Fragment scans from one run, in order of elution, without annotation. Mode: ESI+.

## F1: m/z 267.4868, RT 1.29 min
121.082 69
129.974 96
146.078 89
152.972 83
176.032 87
177.014 85
178.899 83
198.019 61
206.932 100
226.120 61
229.220 81
232.955 63
265.138 72
265.249 74

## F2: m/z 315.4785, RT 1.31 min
180.216 91
182.991 100
184.104 73
185.990 86
221.032 75
223.093 66
226.955 66
231.146 79
236.971 68
245.082 93
259.025 73
266.922 77
283.156 66
300.245 79

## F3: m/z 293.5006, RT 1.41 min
100.993 17
139.038 19
140.049 17
158.110 20
160.133 100
161.131 23
179.075 22
205.096 19
226.874 17
231.034 16
235.046 17
249.081 16
273.217 25
275.143 17

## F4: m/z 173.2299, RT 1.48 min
75.573 82
131.521 100
135.079 53

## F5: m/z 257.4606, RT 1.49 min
117.093 47
136.022 46
136.921 100
139.109 55
168.148 53
175.146 43
204.018 46
212.994 46
214.956 42
217.076 41
239.142 95
241.890 42
242.147 58
255.273 52

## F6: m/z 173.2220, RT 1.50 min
99.135 71
113.023 65
113.941 49
129.118 82
130.138 25
130.965 100
132.005 55
132.040 80
144.061 67
152.964 73
154.969 75
157.997 65
159.100 60

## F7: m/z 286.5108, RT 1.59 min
89.059 73
103.031 100
103.081 78
113.129 73
123.043 73
195.994 85
208.136 68
215.005 55
243.241 67
243.976 67
248.240 75
248.909 52
266.968 72
284.286 77

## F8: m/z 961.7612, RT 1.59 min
489.119 21
496.122 39
650.847 22
659.872 28
668.665 26
746.937 28
755.295 31
791.090 26
796.920 34
841.864 23
853.867 24
862.989 34
878.864 42
959.974 100

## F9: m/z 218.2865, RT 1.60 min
132.078 55
137.096 33
162.929 57
171.208 90
177.007 84
185.047 100
199.109 92

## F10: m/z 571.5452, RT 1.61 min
201.042 52
223.837 47
225.871 14
266.968 61
291.081 38
297.021 29
320.333 31
361.034 36
385.835 38
474.907 33
482.026 35
526.511 100
527.123 20
530.408 19

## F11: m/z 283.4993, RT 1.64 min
143.936 61
182.198 69
182.910 98
190.999 59
213.186 66
223.094 39
225.074 69
225.097 54
235.201 38
239.031 46
240.031 100
263.059 82
267.133 31
281.091 25

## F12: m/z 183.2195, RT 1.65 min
95.895 21
97.968 61
111.079 23
113.966 20
139.113 17
140.049 21
141.091 17
141.957 100
159.969 24
163.071 17
166.098 20
168.951 22
181.079 17
181.106 26

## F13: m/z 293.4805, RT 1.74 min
94.063 37
108.897 42
120.078 35
137.059 41
139.038 100
142.128 44
159.105 41
160.110 39
160.134 80
161.139 55
165.059 45
200.887 38
257.260 47
273.222 42

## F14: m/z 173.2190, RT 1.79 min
92.901 54
106.987 33
115.037 49
133.061 29
135.008 61
140.950 42
141.037 47
151.049 52
157.062 42
158.118 57
171.099 100

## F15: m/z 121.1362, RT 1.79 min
87.672 14
93.043 95
100.959 79
107.074 100

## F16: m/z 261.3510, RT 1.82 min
109.101 84
131.002 61
193.900 45
196.225 100
227.756 73
244.960 80
244.988 68

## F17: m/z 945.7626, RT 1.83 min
146.865 17
327.001 21
375.040 17
461.870 27
524.992 13
550.773 15
629.216 20
630.974 17
675.923 22
815.038 17
818.985 23
874.823 28
943.982 100
944.106 30

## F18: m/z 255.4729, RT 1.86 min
113.960 81
177.139 95
195.026 55
211.959 86
213.230 69
219.118 74
236.941 76
239.985 93
253.145 100

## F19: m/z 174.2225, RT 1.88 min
75.102 85
119.051 83
131.002 83
132.003 71
154.056 100
156.100 79
158.000 79
162.977 54

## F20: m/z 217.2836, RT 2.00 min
122.942 57
172.968 51
174.988 53
176.936 84
183.096 100
195.989 27
201.026 84

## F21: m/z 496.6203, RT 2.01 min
92.115 100
130.999 65
131.070 94
153.051 78
186.077 92
189.989 61
241.977 69
257.111 71
281.095 84
299.120 63
335.995 67
336.086 71
406.889 76
451.168 61

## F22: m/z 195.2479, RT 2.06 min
104.041 89
110.084 40
116.961 81
124.881 63
128.985 74
138.020 58
138.068 75
142.986 51
148.983 79
151.948 72
177.953 100
179.091 30
180.965 72
192.975 65

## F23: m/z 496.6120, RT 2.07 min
133.048 53
185.085 61
194.052 47
300.122 56
307.996 43
317.077 44
347.127 100
350.982 47
362.056 40
379.124 40
437.085 57
438.971 42
449.968 43
494.564 52

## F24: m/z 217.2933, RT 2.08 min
123.036 97
151.967 68
155.021 61
172.032 62
175.992 100
177.948 67
184.109 67
189.041 99
199.092 58
199.949 85
200.127 41

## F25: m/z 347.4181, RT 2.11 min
110.038 18
111.048 14
113.059 16
123.043 15
125.062 15
154.061 16
155.048 15
185.079 100
223.058 15
261.204 18
287.040 14
303.086 19
345.089 18
345.151 14

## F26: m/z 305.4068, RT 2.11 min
94.040 35
137.057 100
153.129 41
154.064 29
155.048 33
163.071 43
195.135 32
207.044 27
209.977 25
224.990 40
247.073 40
259.060 33
284.732 27
286.029 27

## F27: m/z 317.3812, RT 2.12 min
149.065 43
180.042 39
190.005 46
194.057 38
209.081 39
219.094 45
227.091 41
242.144 38
281.100 70
297.124 43
299.116 63
315.093 35
315.124 38
315.227 100

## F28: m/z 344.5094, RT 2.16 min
125.059 53
133.084 35
139.041 32
140.046 31
153.053 30
154.064 42
159.964 35
185.080 76
193.054 39
224.063 32
240.127 32
259.063 38
317.027 29
327.198 100

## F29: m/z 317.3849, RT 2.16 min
124.051 73
133.061 53
145.027 74
153.016 53
154.069 60
192.069 66
196.044 71
197.079 100
209.073 56
212.084 58
227.105 57
251.087 69
264.092 65
315.262 55

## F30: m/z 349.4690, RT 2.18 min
103.081 25
107.880 20
125.062 27
127.036 26
139.038 24
153.054 42
154.066 22
170.057 20
185.079 100
186.090 22
235.052 30
306.981 21
311.164 20
315.121 21

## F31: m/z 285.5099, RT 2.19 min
109.101 56
139.153 40
190.079 46
193.086 54
194.000 38
214.015 33
225.047 34
244.988 34
265.245 41
267.085 42
267.121 41
280.981 33
283.152 100
283.267 34

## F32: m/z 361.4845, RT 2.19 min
85.026 48
133.057 41
181.050 67
197.074 44
206.098 42
246.001 49
284.152 45
297.106 100
297.271 63
319.081 56
322.091 46
333.142 46
351.049 48
354.685 43

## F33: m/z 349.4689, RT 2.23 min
95.011 15
95.079 14
120.065 14
125.057 22
126.070 14
129.046 13
139.034 15
153.053 30
154.071 20
164.893 16
185.081 100
186.082 26
233.080 14
333.142 15

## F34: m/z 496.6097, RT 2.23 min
125.062 87
138.055 79
170.008 94
185.082 94
186.083 100
192.090 87
203.802 79
209.084 87
219.012 87
251.092 81
301.004 89
311.115 79
336.977 92
400.999 81

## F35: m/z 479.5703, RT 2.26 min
133.057 45
145.051 38
181.010 41
185.085 40
191.118 43
207.964 45
216.060 44
227.096 77
281.102 100
299.113 98
311.111 39
360.698 47
408.278 42
432.133 45

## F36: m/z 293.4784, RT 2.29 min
91.093 25
121.914 23
144.996 19
160.132 100
165.092 20
185.058 20
208.978 17
209.119 23
241.198 27
253.098 21
273.081 20
274.082 23
285.018 21
291.160 20

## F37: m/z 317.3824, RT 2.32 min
135.050 28
152.041 26
194.057 29
197.078 41
209.079 51
210.078 41
221.080 42
227.093 45
235.928 33
251.091 40
255.725 25
263.088 100
281.098 56
315.221 38

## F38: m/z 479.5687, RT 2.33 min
114.956 28
151.047 28
163.071 28
185.081 100
186.083 27
192.076 28
194.059 32
208.814 27
209.084 63
227.094 42
229.091 27
256.152 26
263.092 54
281.099 93

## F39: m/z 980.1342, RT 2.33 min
114.090 18
218.923 16
250.963 16
304.921 19
365.034 17
378.118 21
431.067 19
481.206 15
501.160 100
503.154 15
539.131 18
792.619 15
800.643 15
879.904 18

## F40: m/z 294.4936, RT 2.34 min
107.980 26
140.992 31
142.126 34
145.082 31
149.131 26
160.137 100
162.135 31
163.084 32
185.077 26
207.050 32
209.179 25
232.849 36
248.068 27
279.250 26

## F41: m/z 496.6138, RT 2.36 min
185.079 97
186.091 54
239.126 55
281.103 58
299.113 68
317.126 100
319.142 55
321.207 68
385.972 53
402.012 51
420.023 51
467.269 57
494.210 70
495.082 55

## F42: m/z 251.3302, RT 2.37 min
110.057 96
115.086 94
169.969 100
191.079 60
193.080 85
195.071 73
204.075 69
216.098 69
249.101 44

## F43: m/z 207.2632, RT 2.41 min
74.993 87
100.997 90
109.101 80
149.063 75
150.839 100
166.976 60

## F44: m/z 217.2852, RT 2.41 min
77.057 31
106.920 44
111.968 73
120.080 89
125.984 93
174.991 20
175.054 89
186.963 100
203.073 44
215.122 98
215.207 89

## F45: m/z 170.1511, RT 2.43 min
109.973 52
110.004 43
111.010 46
124.082 33
130.006 34
137.033 35
138.060 57
153.051 49
167.975 100

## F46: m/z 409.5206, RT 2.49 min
146.943 55
150.934 49
175.109 49
188.959 49
206.083 64
249.144 53
258.984 70
264.067 59
268.077 100
321.139 52
341.127 51
344.195 58
366.133 58
407.187 54

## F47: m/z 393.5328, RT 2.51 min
187.080 74
239.071 55
267.007 58
277.097 59
278.151 61
283.116 57
298.171 55
313.210 81
340.033 59
345.148 77
353.203 58
372.049 61
391.180 58
391.664 100

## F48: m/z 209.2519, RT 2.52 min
98.988 64
131.948 100
148.076 28
148.175 81
149.960 85
170.977 42
177.055 75
181.082 66
193.083 87
207.061 66
207.130 72

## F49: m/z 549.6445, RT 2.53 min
175.077 70
210.072 95
210.932 73
226.928 53
229.926 53
247.956 98
353.259 58
369.028 55
391.763 100
446.384 57
490.313 65
500.488 85
527.000 90
543.241 82

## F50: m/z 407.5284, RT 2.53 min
159.120 85
160.990 91
227.000 81
243.031 96
250.070 91
312.826 77
313.308 77
345.118 74
347.146 81
350.193 75
359.098 87
359.139 87
377.186 77
388.470 100

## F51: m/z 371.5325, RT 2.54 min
133.084 51
137.098 58
149.887 56
166.961 69
177.110 100
230.107 39
248.003 56
265.173 41
270.124 53
283.177 52
327.221 43
328.175 44
353.129 51
363.014 52

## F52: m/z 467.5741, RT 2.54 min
185.045 89
195.093 73
239.099 75
266.104 73
266.153 62
280.092 71
281.272 76
357.204 69
364.980 67
388.387 100
408.882 64
421.141 78
421.958 80
431.137 65

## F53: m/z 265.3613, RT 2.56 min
76.902 84
107.082 66
115.065 64
121.065 64
133.100 67
134.991 100
159.929 69
165.092 57
180.850 73
189.093 57
196.100 63
204.038 64
247.129 85
251.051 78

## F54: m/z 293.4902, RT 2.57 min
113.945 30
160.133 100
161.134 28
161.204 23
169.990 39
189.080 34
190.071 25
212.110 29
230.050 34
235.052 33
235.098 23
238.982 32
273.219 32
291.126 26

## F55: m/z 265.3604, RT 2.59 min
84.048 46
107.047 45
110.069 41
131.081 41
132.974 46
133.064 41
157.061 37
173.130 45
217.117 100
229.117 47
247.129 38
249.113 40
252.108 42
263.159 49

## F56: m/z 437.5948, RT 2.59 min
109.151 80
123.014 100
129.103 93
142.057 69
179.069 81
181.045 76
215.026 78
237.088 75
237.928 69
285.162 73
337.696 78
374.024 69
397.426 68
418.072 78

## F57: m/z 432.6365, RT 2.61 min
133.086 14
151.046 20
178.960 14
194.052 16
231.161 15
278.908 20
323.110 17
373.182 17
375.168 15
387.130 15
397.291 15
402.686 23
415.253 100
430.107 15

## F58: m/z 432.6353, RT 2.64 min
143.117 21
177.121 21
222.135 22
239.065 19
273.114 20
297.065 21
317.711 23
318.201 24
343.273 23
345.880 20
415.104 26
415.252 100
416.260 38
430.183 19

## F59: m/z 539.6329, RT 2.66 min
149.068 96
176.827 96
191.065 81
238.115 85
279.111 85
283.150 79
297.162 83
325.130 75
368.069 85
382.187 98
384.929 75
431.960 77
433.756 100
520.880 77

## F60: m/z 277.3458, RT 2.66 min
107.049 38
120.079 100
151.076 32
164.977 33
164.998 32
166.091 43
171.125 35
181.892 32
200.028 31
213.108 32
216.183 34
231.112 52
235.089 33
255.019 40

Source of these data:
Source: Homo sapiens
Instrument: maXis
Study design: Skin swabs from many body sites of two healthy volunteers were analysed by LC-MS/MS to map the molecular composition of the skin surface in 3D. Beauty products used by the subjects and blanks are also included.
Method: electrospray ionization (positive), C18 reverse phase, maXis Impact
Material: skin swab
Extract: ethanol-water (1:1)
Clinical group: healthy
Study: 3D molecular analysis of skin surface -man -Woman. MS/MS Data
